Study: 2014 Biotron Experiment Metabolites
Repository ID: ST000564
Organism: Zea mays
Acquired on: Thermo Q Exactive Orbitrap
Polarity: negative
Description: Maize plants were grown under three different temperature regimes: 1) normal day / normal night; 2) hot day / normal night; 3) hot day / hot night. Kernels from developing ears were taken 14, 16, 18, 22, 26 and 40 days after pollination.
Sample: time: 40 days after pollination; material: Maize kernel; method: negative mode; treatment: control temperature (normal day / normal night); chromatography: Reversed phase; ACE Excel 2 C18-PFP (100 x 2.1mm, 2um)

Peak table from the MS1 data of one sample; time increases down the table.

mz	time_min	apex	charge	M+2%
336.0588	7.72	1.1e5	1	-
197.9628	7.72	4.9e4	-	-
326.0603	7.72	3.1e4	-	-
407.0445	7.72	2.8e4	-	-
89.0240	7.73	1.5e5	-	-
339.0572	7.73	9.7e4	1	-
203.0822	7.73	6.2e4	-	-
78.9585	7.73	3.3e4	-	-
271.0698	7.73	1.9e5	1	-
118.9926	7.73	4.7e4	-	-
112.9534	7.73	4.0e4	-	-
405.1377	7.75	1.5e5	1	-
473.1261	7.75	4.5e4	-	-
112.9723	7.76	6.6e4	-	-
154.9959	7.76	5.3e4	-	-
90.9937	7.76	4.4e4	-	-
113.0174	7.76	4.1e4	-	-
91.0263	7.76	2.9e4	-	-
83.0358	7.76	2.9e4	-	-
166.9240	7.76	8.8e4	-	-
129.9757	7.77	1.2e5	-	-
98.0243	7.77	6.9e4	-	-
112.9545	7.78	4.3e4	-	-
91.0125	7.79	3.5e4	-	-
484.1462	7.80	4.1e4	-	-
96.9597	7.80	1.9e5	-	-
111.0086	7.80	4.2e4	-	-
591.2283	7.80	3.2e4	-	-
520.9094	7.81	3.1e4	-	-
469.0955	7.82	3.7e4	-	-
445.1719	7.82	3.3e4	1	-
401.1092	7.82	2.3e5	1	5
351.1292	7.83	1.1e5	1	-
451.1240	7.83	5.8e4	-	-
523.1664	7.83	4.4e4	-	-
445.1342	7.83	9.6e4	1	-
594.1401	7.83	6.8e4	1	-
112.9533	7.83	4.4e4	-	-
456.1509	7.84	7.0e4	-	-
336.1086	7.85	1.3e5	1	-
372.0848	7.85	7.9e4	1	29
450.1013	7.85	2.2e5	1	-
140.9861	7.85	4.3e4	-	-
544.1657	7.86	2.5e5	1	6
612.1528	7.86	5.9e4	1	-
498.1613	7.86	2.9e4	1	-
514.8925	7.86	3.7e4	-	-
112.9546	7.86	3.6e4	-	-
372.9016	7.87	8.0e4	-	-
219.8928	7.87	4.5e4	-	-
244.9473	7.88	3.0e4	-	-
511.1101	7.88	2.8e4	-	-
93.0075	7.89	9.7e4	-	-
90.9932	7.89	3.5e4	-	-
447.0936	7.89	3.0e5	1	5
96.9597	7.89	1.9e5	-	-
113.0177	7.89	4.2e4	-	-
465.1028	7.90	1.6e5	-	-
515.0809	7.90	7.8e4	1	-
583.1875	7.90	3.0e4	-	-
514.1563	7.90	6.8e4	-	-
207.9311	7.92	8.5e4	-	-
534.1469	7.92	4.0e4	1	-
466.1073	7.92	3.8e4	-	-
78.9585	7.92	3.3e4	-	-
194.9664	7.92	3.8e4	-	-
90.9801	7.92	3.2e4	-	-
137.0243	7.93	1.1e5	1	-
91.0127	7.95	5.0e4	-	-
92.0065	7.95	2.1e5	-	-
159.0660	7.95	1.1e5	-	-
305.0778	7.95	8.5e4	1	-
203.0925	7.95	3.0e4	-	-
136.8631	7.96	8.0e4	-	-
369.0455	7.96	4.5e4	1	-
398.1090	7.96	3.3e4	-	-
146.9610	7.96	1.7e5	-	-
352.1033	7.96	9.2e4	1	-
315.0715	7.96	5.0e4	-	-
112.9725	7.98	6.2e4	-	-
201.0769	7.98	3.2e4	-	-
198.8941	7.99	7.3e4	-	-
113.0169	7.99	4.1e4	-	-
594.1400	7.99	3.8e4	1	-
527.1381	7.99	3.4e4	-	-
91.0258	7.99	3.0e4	-	-
459.1505	7.99	2.5e5	1	4
120.9963	7.99	6.4e4	-	-
233.1030	7.99	4.3e4	-	-
301.0745	8.00	6.5e4	1	-
359.1703	8.00	5.0e4	1	-
180.9235	8.00	3.3e4	-	-
369.0624	8.00	3.1e4	-	-
274.0328	8.01	2.6e5	1	-
342.0203	8.02	7.3e4	1	-
538.1539	8.02	6.2e4	1	-
296.0146	8.02	5.3e4	-	-
516.1722	8.02	2.9e4	-	-
470.1670	8.02	2.3e5	1	5
533.5947	8.02	6.4e4	-	-
